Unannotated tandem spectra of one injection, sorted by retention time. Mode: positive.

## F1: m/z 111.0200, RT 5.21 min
69.9343 14
70.9421 25
70.9582 30
77.9989 13
87.0041 73
88.0043 100
88.9525 9
88.9685 11
89.0020 22
97.0096 49

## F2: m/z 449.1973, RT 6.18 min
136.9311 24
154.9422 42
172.9522 59
190.9634 5
192.9577 8
210.9682 39
228.9789 48
246.9891 7
393.1733 5
449.1975 100

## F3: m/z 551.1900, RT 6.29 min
187.9167 10
188.9238 5
205.9269 8
212.9488 10
227.9355 9
256.9380 100
283.9614 18
294.9536 21
312.9643 27
464.4247 5

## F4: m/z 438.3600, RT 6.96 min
71.0495 3
99.0440 100
112.9997 12
438.3586 20

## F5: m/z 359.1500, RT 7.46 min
117.9592 12
131.0002 28
140.9845 22
174.9900 25
185.0105 30
189.0060 39
203.0213 13
317.1783 100
318.1814 36
359.1521 90

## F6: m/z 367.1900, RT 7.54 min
116.9719 36
131.0000 18
158.9951 25
173.0108 50
174.9899 56
177.0057 34
189.0055 56
303.1461 100
321.1568 74
339.1674 18

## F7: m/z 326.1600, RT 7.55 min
116.9719 63
116.9843 38
131.0002 36
145.0158 37
173.0108 68
174.9900 100
177.0054 44
189.0053 77
303.1466 38
321.1570 32

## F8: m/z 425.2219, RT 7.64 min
55.9350 42
71.9295 14
72.9375 45
90.9477 41
129.9708 11
131.9866 11
151.9767 34
186.9472 100
329.1774 37
347.1898 12

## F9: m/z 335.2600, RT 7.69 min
73.0755 5
87.9559 5
132.0002 5
210.9044 6
293.1788 40
294.1812 29
311.1889 100
312.1916 56
329.2000 12
335.2557 46

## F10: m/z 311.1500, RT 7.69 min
131.0002 33
143.0002 23
157.0159 19
170.9952 19
174.9900 60
181.0520 15
185.0107 45
189.0056 100
199.0260 26
203.0211 47

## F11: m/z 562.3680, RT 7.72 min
55.9350 85
71.9296 29
72.9374 41
90.9475 45
151.9767 13
251.0730 23
256.0750 26
269.0833 13
306.1277 22
308.1428 100

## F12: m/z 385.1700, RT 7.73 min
140.9844 35
169.0160 19
170.9951 24
174.9899 43
185.0104 26
189.0057 99
203.0211 21
209.0102 18
211.0262 26
385.1673 100

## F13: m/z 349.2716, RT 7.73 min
55.9350 3
72.9373 6
90.9476 4
94.9304 3
307.1356 16
308.1509 21
309.1510 38
326.1644 22
327.1617 43
349.2714 100

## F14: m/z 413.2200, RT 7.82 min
131.0003 29
157.0158 30
181.0520 29
189.0057 35
195.0678 31
231.0162 44
245.0318 94
259.0474 90
273.0631 39
413.2205 100

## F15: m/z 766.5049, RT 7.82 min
55.9349 10
72.9375 8
334.1591 20
335.1678 11
336.1742 100
337.1812 50
339.2893 56
354.1856 8
355.1948 29
410.2103 41

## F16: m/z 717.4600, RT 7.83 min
157.0158 26
174.9899 27
185.0112 24
189.0059 45
203.0213 41
211.0266 31
223.0273 40
229.0363 49
263.0575 24
361.1684 100

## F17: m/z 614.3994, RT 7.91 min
55.9348 19
72.9374 14
90.9478 14
275.0736 10
277.0883 14
278.0963 13
295.1003 10
332.1435 12
334.1588 100
335.1639 10

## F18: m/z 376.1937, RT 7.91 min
331.1363 4
333.1508 18
334.1697 31
335.1669 100
336.1705 8
339.2201 3

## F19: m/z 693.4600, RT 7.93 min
167.0354 6
174.9906 12
185.0110 17
189.0054 37
199.0248 8
203.0210 16
225.0424 16
239.0573 17
337.1674 100
338.1721 6

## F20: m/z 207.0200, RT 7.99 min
115.9641 100
116.9723 4
133.9746 29
156.9905 3
165.9911 7
184.0016 14

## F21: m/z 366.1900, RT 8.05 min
170.9951 12
174.9901 37
185.0110 50
189.0054 100
195.0674 11
199.0263 37
203.0209 46
323.1526 12
325.1667 63
343.1780 12

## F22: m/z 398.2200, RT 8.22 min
118.9674 36
160.9906 40
175.0058 55
176.9853 73
179.0008 46
191.0011 71
315.1611 37
333.1731 100
334.1755 46
351.1835 48

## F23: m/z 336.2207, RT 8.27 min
125.1021 4
143.0951 4
154.8990 4
218.8685 7
227.1156 4
276.8719 6
295.1940 22
313.2051 100
325.8782 5
331.2152 33

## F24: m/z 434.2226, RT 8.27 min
169.0261 19
184.0733 7
309.1514 17
311.1663 22
327.1603 9
328.1797 20
329.1770 100
330.1813 10
347.1890 36
388.1916 38

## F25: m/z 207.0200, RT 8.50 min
115.9640 100
116.9722 5
133.9745 29
156.9906 3
165.9910 7
184.0014 13

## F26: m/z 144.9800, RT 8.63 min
62.9295 18
103.9555 12
121.9661 100
144.9821 3

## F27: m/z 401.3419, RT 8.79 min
69.0705 8
81.0704 13
83.9036 6
89.0599 9
95.0857 8
171.1154 7
184.0744 10
331.2531 7
383.3295 10
401.3426 100

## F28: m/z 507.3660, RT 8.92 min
70.0813 5
86.0966 8
195.0988 14
388.0071 7
473.5670 7
474.2086 7
507.3650 100

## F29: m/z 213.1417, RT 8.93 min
121.9567 36
129.0486 16
130.9331 9
131.9298 64
145.0429 33
148.9436 20
148.9692 7
149.9406 100
195.1313 8
213.1419 84

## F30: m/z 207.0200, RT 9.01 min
113.9639 3
115.9642 100
116.9726 4
133.9747 29
165.9911 8
184.0017 11

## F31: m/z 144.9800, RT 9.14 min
62.9295 17
103.9556 12
121.9661 100
144.9821 4

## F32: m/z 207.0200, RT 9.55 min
115.9641 100
133.9747 26
156.9906 4
165.9915 5
184.0014 12

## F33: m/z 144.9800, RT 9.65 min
62.9295 18
103.9555 10
121.9661 100
144.9821 3

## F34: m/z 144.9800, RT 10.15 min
62.9295 18
103.9557 13
121.9662 100

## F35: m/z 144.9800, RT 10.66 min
62.9294 19
103.9556 14
121.9661 100
144.9818 3

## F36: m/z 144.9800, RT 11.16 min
62.9295 17
103.9556 12
121.9662 100

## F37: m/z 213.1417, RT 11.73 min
74.8889 3
129.0478 21
131.0273 4
145.0426 34
179.0995 3
195.1312 13
197.1099 6
213.1419 100

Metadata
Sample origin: Mus musculus
Instrument: Q Exactive
Material: kidney
Sex: female
Extract: methanol-water (1:1)
Method: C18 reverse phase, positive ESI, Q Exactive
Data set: ABX 3D Mouse Plates 17-21
